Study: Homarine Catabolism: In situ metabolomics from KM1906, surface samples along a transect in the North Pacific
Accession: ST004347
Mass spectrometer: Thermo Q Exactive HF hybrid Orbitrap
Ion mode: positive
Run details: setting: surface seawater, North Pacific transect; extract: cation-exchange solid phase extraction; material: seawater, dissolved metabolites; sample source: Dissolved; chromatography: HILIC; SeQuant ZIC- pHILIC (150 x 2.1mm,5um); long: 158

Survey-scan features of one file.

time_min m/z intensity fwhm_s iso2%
7.18 73.040 1.9e4 8 -
7.19 112.051 7.3e4 9 -
7.21 98.091 3.8e4 22 -
7.21 195.088 3.4e4 39 -
7.21 181.122 3.3e4 6 -
7.21 142.004 2.1e4 19 -
7.21 242.223 2.1e4 58 -
7.21 176.092 1.8e4 14 -
7.22 354.099 4.0e4 42 -
7.22 256.059 3.2e4 17 -
7.22 213.094 2.4e4 16 -
7.22 109.076 2.2e4 11 -
7.22 135.011 2.1e4 8 -
7.22 122.060 2.0e4 24 -
7.22 416.374 1.8e4 73 -
7.22 180.029 1.6e4 12 -
7.24 227.079 5.8e4 27 -
7.24 120.056 3.5e4 22 -
7.24 552.871 3.3e4 10 -
7.24 343.154 3.1e4 5 -
7.24 382.877 3.0e4 12 -
7.24 536.166 2.7e4 27 -
7.24 148.039 2.6e4 32 -
7.24 84.081 2.6e4 12 -
7.24 234.918 1.9e4 27 -
7.25 136.022 7.2e4 10 -
7.25 187.126 4.0e4 23 -
7.25 113.071 2.7e4 7 -
7.25 125.082 2.4e4 23 -
7.25 124.050 1.9e4 10 -
7.27 335.978 4.3e4 32 -
7.29 183.161 3.1e4 28 -
7.29 155.107 2.8e4 32 -
7.29 124.027 2.1e4 15 -
7.30 96.056 4.5e4 16 -
7.30 234.185 4.4e4 21 -
7.30 230.916 3.6e4 17 -
7.30 163.001 3.1e4 22 -
7.30 145.995 2.9e4 16 -
7.30 178.123 2.7e4 42 -
7.30 147.080 2.5e4 72 -
7.32 115.948 5.1e4 21 -
7.32 179.064 3.0e4 5 -
7.33 181.646 4.6e4 15 -
7.33 104.969 3.4e4 18 -
7.33 108.081 2.9e4 29 -
7.33 313.176 2.4e4 22 -
7.35 206.140 5.1e4 41 -
7.35 180.380 4.3e4 18 -
7.35 142.123 3.9e4 22 -
7.35 294.076 2.8e4 6 -
7.35 150.027 2.7e4 64 -
7.35 142.004 2.2e4 7 -
7.36 227.306 4.1e4 29 -
7.36 90.917 3.6e4 24 -
7.36 357.099 3.3e4 56 -
7.36 353.936 3.0e4 22 -
7.36 108.927 3.0e4 7 -
7.36 242.125 2.8e4 7 -
7.36 150.965 2.8e4 21 -
7.36 399.891 2.2e4 27 -
7.36 71.050 1.9e4 8 -
7.38 100.937 9.1e4 18 -
7.38 165.988 7.1e4 19 -
7.38 112.087 3.8e4 42 -
7.38 84.058 3.8e4 34 -
7.38 140.144 2.8e4 25 -
7.38 213.160 2.6e4 25 -
7.39 199.127 6.3e4 6 -
7.39 260.151 5.5e4 25 -
7.39 120.093 5.1e4 24 -
7.39 239.065 3.7e4 16 -
7.39 168.946 3.3e4 14 -
7.41 329.280 5.1e4 42 -
7.41 174.055 4.9e4 27 -
7.41 136.994 4.9e4 22 -
7.41 193.002 3.9e4 38 -
7.41 111.067 3.4e4 27 -
7.41 127.087 2.9e4 155 -
7.41 106.066 2.8e4 12 -
7.41 78.956 2.0e4 6 -
7.42 354.051 6.4e4 297 -
7.42 256.166 3.8e4 25 -
7.42 680.481 3.1e4 7 -
7.42 62.073 2.6e4 6 -
7.42 124.026 2.6e4 6 -
7.42 167.107 1.8e4 11 -
7.44 103.087 4.8e4 74 -
7.44 182.153 2.7e4 16 -
7.44 117.754 2.6e4 16 -
7.44 191.164 2.6e4 12 -
7.44 285.201 2.6e4 21 -
7.44 157.097 2.4e4 38 -
7.44 156.150 2.3e4 16 -
7.45 257.153 4.7e4 27 -
7.45 191.045 4.3e4 31 -
7.45 248.164 2.9e4 20 -
7.45 169.122 2.8e4 22 -
7.47 136.022 7.9e4 16 -
7.47 216.095 5.1e4 119 -
7.47 139.988 4.5e4 283 -
7.47 175.072 3.4e4 19 -
7.47 164.092 3.4e4 18 -
7.47 186.185 3.4e4 14 -
7.47 77.039 3.0e4 36 -
7.47 384.359 2.6e4 13 -
7.47 242.125 2.6e4 12 -
7.48 197.067 9.6e4 25 -
7.48 259.997 8.6e4 24 -
7.48 60.058 3.8e4 63 -
7.48 98.024 3.3e4 18 -
7.48 67.042 3.2e4 8 -
7.48 198.185 2.7e4 49 -
7.50 176.139 5.5e4 30 -
7.50 399.109 4.7e4 40 -
7.50 130.050 4.1e4 29 -
7.50 174.113 2.6e4 28 -
7.50 258.962 2.1e4 17 -
7.50 110.061 2.0e4 10 -
7.51 151.050 7.6e4 22 -
7.51 178.986 4.5e4 38 -
7.51 430.058 4.4e4 17 -
7.51 116.035 3.3e4 15 -
7.51 136.112 1.7e4 10 -
7.53 242.045 3.7e4 18 -
7.53 202.180 2.2e4 26 -
7.53 181.122 2.2e4 29 -
7.53 78.956 1.8e4 42 -
7.55 133.072 3.0e4 13 -
7.55 204.123 2.9e4 21 -
7.55 164.136 2.5e4 43 -
7.55 62.073 2.4e4 8 -
7.55 155.118 1.9e4 32 -
7.55 177.063 1.8e4 9 -
7.55 262.144 1.7e4 55 -
7.56 126.105 5.1e4 21 -
7.56 141.066 3.9e4 49 -
7.56 84.058 3.4e4 23 -
7.56 212.212 3.2e4 48 -
7.56 98.985 2.9e4 18 -
7.56 169.072 2.6e4 17 -
7.56 414.951 2.4e4 14 -
7.56 244.264 2.3e4 23 -
7.56 268.155 2.0e4 9 -
7.56 133.105 1.9e4 18 -
7.58 155.054 4.2e4 17 -
7.58 256.059 2.8e4 37 -
7.58 234.134 2.6e4 15 -
7.58 128.107 2.2e4 23 -
7.58 143.107 2.0e4 9 -
7.59 142.080 4.9e4 5 -
7.59 98.090 2.6e4 13 -
7.59 141.983 2.3e4 12 -
7.59 144.077 2.2e4 16 -
7.59 318.028 2.1e4 10 -
7.61 126.066 3.0e4 33 -
7.61 211.108 2.7e4 21 -
7.61 456.884 2.1e4 9 -
7.61 126.075 1.7e4 25 -
7.61 105.068 1.7e4 63 -
7.61 179.064 1.6e4 5 -
7.62 332.186 2.2e4 30 -
7.62 202.108 1.6e4 8 -
7.64 90.092 5.5e4 63 -
7.64 82.066 2.0e4 11 -
7.64 225.135 1.9e4 49 -
7.64 110.060 1.8e4 35 -
7.65 158.081 3.6e4 31 -
7.65 191.139 2.9e4 21 -
7.65 147.081 2.5e4 28 -
7.65 105.034 2.2e4 15 -
7.65 267.961 2.2e4 8 -
7.65 680.481 2.0e4 56 -
7.65 142.061 2.0e4 20 -
7.65 230.175 1.8e4 14 -
7.67 100.051 2.5e4 25 -
7.67 186.185 2.2e4 6 -
7.67 278.211 1.6e4 7 -
7.68 279.903 2.0e4 6 -
7.68 157.170 1.7e4 56 -
7.68 117.111 1.6e4 7 -
7.70 122.071 1.6e4 17 -
7.72 193.095 4.7e4 65 -
7.72 193.134 2.4e4 67 -
7.72 222.950 1.9e4 7 -
7.72 165.139 1.9e4 25 -
7.72 137.130 1.7e4 23 -
7.72 114.055 1.6e4 28 -
7.73 146.081 9.0e4 22 -
7.73 200.088 2.7e4 20 -
7.73 116.053 1.9e4 65 -
7.73 136.076 1.7e4 15 -
7.75 141.034 3.2e4 22 -
7.75 167.045 2.7e4 23 -
7.75 117.139 2.2e4 62 -
7.75 209.013 2.1e4 55 -
7.75 211.084 1.8e4 22 -
7.75 402.884 1.8e4 5 -
7.76 111.044 5.4e4 24 -
7.78 324.217 2.0e4 9 -
7.78 111.081 1.8e4 22 -
7.78 397.916 1.6e4 5 -
7.78 227.201 1.5e4 7 -
7.79 141.038 6.4e4 22 -
7.79 142.080 5.1e4 18 -
7.79 68.050 1.6e4 12 -
7.81 122.060 1.5e4 7 -
7.83 156.150 2.4e4 42 -
7.83 131.163 1.8e4 32 -
7.83 196.028 1.7e4 9 -
7.84 556.843 1.7e4 36 -
7.86 216.066 5.1e4 30 -
7.86 164.046 2.6e4 23 -
7.86 319.055 2.0e4 22 -
7.86 227.303 1.9e4 21 -
7.86 142.086 1.7e4 31 -
7.86 198.113 1.7e4 12 -
7.86 117.103 1.6e4 42 -
7.86 343.154 1.6e4 43 -
7.87 112.062 7.4e4 20 -
7.87 168.946 3.0e4 35 -
7.87 384.359 1.9e4 92 -
7.87 198.149 1.7e4 28 -
7.87 102.067 1.6e4 47 -
7.87 136.062 1.6e4 34 -
7.87 473.898 1.5e4 12 -
7.89 138.137 5.4e4 25 -
7.89 445.165 2.3e4 99 -
7.89 167.057 2.2e4 19 -
7.89 185.165 1.8e4 16 -
7.90 115.046 8.4e4 22 -
7.90 109.040 2.8e4 22 -
7.90 125.082 2.2e4 68 -
7.90 295.058 2.1e4 20 -
7.92 127.050 7.7e4 23 -
7.92 93.138 5.2e4 27 -
7.92 188.027 2.2e4 35 -
7.92 202.108 1.6e4 9 -
7.93 84.045 2.0e4 6 -
7.93 128.144 1.9e4 23 -
7.93 213.094 1.9e4 20 -
7.93 115.076 1.6e4 8 -
7.95 200.071 1.6e4 14 -
7.97 144.081 1.6e4 30 -
7.98 89.060 2.4e4 7 -
7.98 230.098 2.3e4 14 -
7.98 252.080 1.9e4 19 -
7.98 139.075 1.9e4 17 -
7.98 209.119 1.9e4 11 -
7.98 85.051 1.8e4 14 -
7.98 340.348 1.8e4 12 -
7.98 122.071 1.6e4 12 -
8.00 142.080 2.6e4 5 -
8.00 286.117 2.0e4 33 -
8.00 230.085 1.9e4 34 -
8.00 402.885 1.7e4 16 -
8.00 115.050 1.7e4 21 -
8.00 127.112 1.6e4 14 -
8.00 105.070 1.6e4 14 -
8.01 430.025 2.2e4 25 -
8.01 178.107 2.0e4 25 -
8.01 95.019 1.8e4 86 -
8.03 98.090 2.4e4 27 -
8.03 136.112 1.7e4 20 -
8.04 142.080 3.8e4 15 -
8.04 106.053 2.1e4 84 -
8.06 153.077 1.7e4 101 -
8.06 227.301 1.7e4 19 -
8.07 162.984 2.4e4 52 -
8.07 279.903 2.4e4 24 -
8.07 475.894 1.9e4 84 -
8.09 166.975 1.9e4 87 -
8.11 124.100 6.8e4 14 -
8.11 164.054 2.4e4 23 -
8.11 109.076 2.1e4 184 -
8.14 151.112 1.8e4 15 -
8.15 212.033 3.8e4 36 -
8.15 300.885 3.7e4 34 -
8.15 131.045 3.5e4 12 -
8.15 313.176 2.3e4 36 -
8.15 153.027 1.9e4 15 -
8.15 168.158 1.7e4 35 -
8.17 230.175 2.0e4 24 -
8.17 176.103 1.9e4 16 -
8.17 174.994 1.6e4 33 -
8.17 117.111 1.6e4 11 -
8.17 243.207 1.5e4 24 -
8.18 122.081 9.4e4 4 -
8.18 136.022 7.6e4 42 -
8.18 208.170 1.6e4 19 -
8.18 149.117 1.6e4 37 -
8.20 168.066 4.6e4 23 -
8.21 222.112 3.3e4 25 -
8.21 141.091 2.1e4 78 -
8.21 402.885 1.8e4 4 -
8.21 159.077 1.7e4 21 -
8.21 228.123 1.7e4 34 -
8.23 207.040 2.1e4 20 -
8.25 188.032 2.5e4 15 -
8.25 198.113 1.7e4 18 -
8.26 127.075 2.5e4 18 -
8.28 340.348 1.9e4 13 -
8.28 171.102 1.8e4 10 -
8.29 185.092 4.4e4 18 -
8.29 207.049 3.0e4 15 -
8.29 117.066 1.9e4 18 -
8.29 134.081 1.9e4 27 -
8.29 133.105 1.6e4 40 -
8.29 425.267 1.6e4 11 -
8.31 156.991 6.7e4 5 -
8.31 335.986 2.9e4 22 -
8.31 148.039 2.1e4 71 -
8.31 164.046 1.9e4 23 -
8.31 318.939 1.6e4 16 -
8.31 158.986 1.6e4 8 -
8.32 337.983 4.1e4 22 -
8.32 167.922 3.1e4 16 -
8.32 149.971 1.9e4 13 -
8.34 147.973 1.7e4 13 -
8.39 189.066 1.7e4 17 -
8.40 107.050 3.3e4 23 -
8.40 167.045 2.5e4 21 -
8.40 165.924 2.3e4 22 -
8.40 447.347 1.7e4 9 -
8.40 174.039 1.6e4 15 -
8.40 154.086 1.5e4 20 -
8.42 162.113 6.2e4 19 -
8.42 125.096 2.0e4 114 -
8.42 227.201 1.9e4 39 -
8.42 102.067 1.6e4 35 -
8.42 278.211 1.6e4 31 -
8.43 152.057 6.0e4 24 -
8.43 144.063 2.4e4 16 -
8.43 276.128 2.2e4 9 -
8.43 314.147 2.1e4 67 -
8.43 73.065 1.7e4 36 -
8.45 112.040 8.1e4 20 -
8.45 154.057 6.8e4 18 -
8.45 258.117 3.5e4 20 -
8.45 160.023 1.8e4 51 -
8.46 156.051 3.9e4 19 -
8.46 148.097 3.3e4 35 -
8.46 196.080 2.2e4 25 -
8.46 113.033 2.0e4 17 -
8.46 216.107 1.7e4 11 -
8.46 244.264 1.5e4 40 -
8.48 166.050 9.7e4 22 -
8.48 193.010 3.9e4 15 -
8.48 114.055 2.1e4 13 -
8.48 176.039 1.9e4 10 -
8.48 138.091 1.6e4 9 -
8.48 396.395 1.6e4 58 -
8.50 236.149 4.1e4 20 -
8.50 156.038 2.3e4 19 -
8.50 261.144 2.1e4 22 -
8.50 432.239 1.9e4 8 -
8.50 170.118 1.6e4 45 -
8.51 141.074 8.9e4 34 -
8.51 124.100 4.7e4 23 -
8.51 138.028 3.7e4 19 -
8.51 199.018 2.3e4 19 -
8.51 251.223 2.1e4 55 -
8.51 186.197 1.9e4 103 -
8.53 218.063 3.7e4 22 -
8.54 106.075 1.9e4 47 -
8.54 241.003 1.5e4 9 -
8.56 157.074 5.1e4 19 -
8.56 186.072 3.9e4 19 -
8.56 340.348 2.0e4 22 -
8.56 179.064 1.7e4 109 -
8.56 136.062 1.7e4 15 -
8.56 425.267 1.6e4 6 -
8.56 289.248 1.5e4 15 -
8.57 111.069 5.3e4 20 -
8.57 438.379 1.7e4 6 -
8.57 109.065 1.6e4 16 -
8.59 123.028 2.8e4 19 -
8.59 108.045 1.6e4 14 -
8.59 456.883 1.5e4 23 -
8.61 402.885 1.9e4 29 -
8.61 217.118 1.7e4 23 -
8.61 211.097 1.6e4 30 -
8.62 160.097 6.4e4 20 -
8.62 165.058 3.4e4 18 -
8.62 122.035 3.1e4 19 -
8.62 136.039 2.9e4 21 -
8.62 173.092 2.0e4 15 -
8.62 184.072 2.0e4 16 -
8.62 188.027 1.9e4 42 -
8.62 213.094 1.9e4 31 -
8.64 68.050 1.7e4 19 -
8.64 120.066 1.6e4 8 -
8.65 129.066 1.8e4 22 -
8.67 180.102 3.2e4 15 -
8.67 115.076 1.7e4 34 -
8.67 99.092 1.7e4 24 -
8.67 198.128 1.7e4 5 -
8.68 125.130 7.7e4 19 -
8.68 170.100 4.3e4 18 -
8.68 98.090 1.6e4 9 -
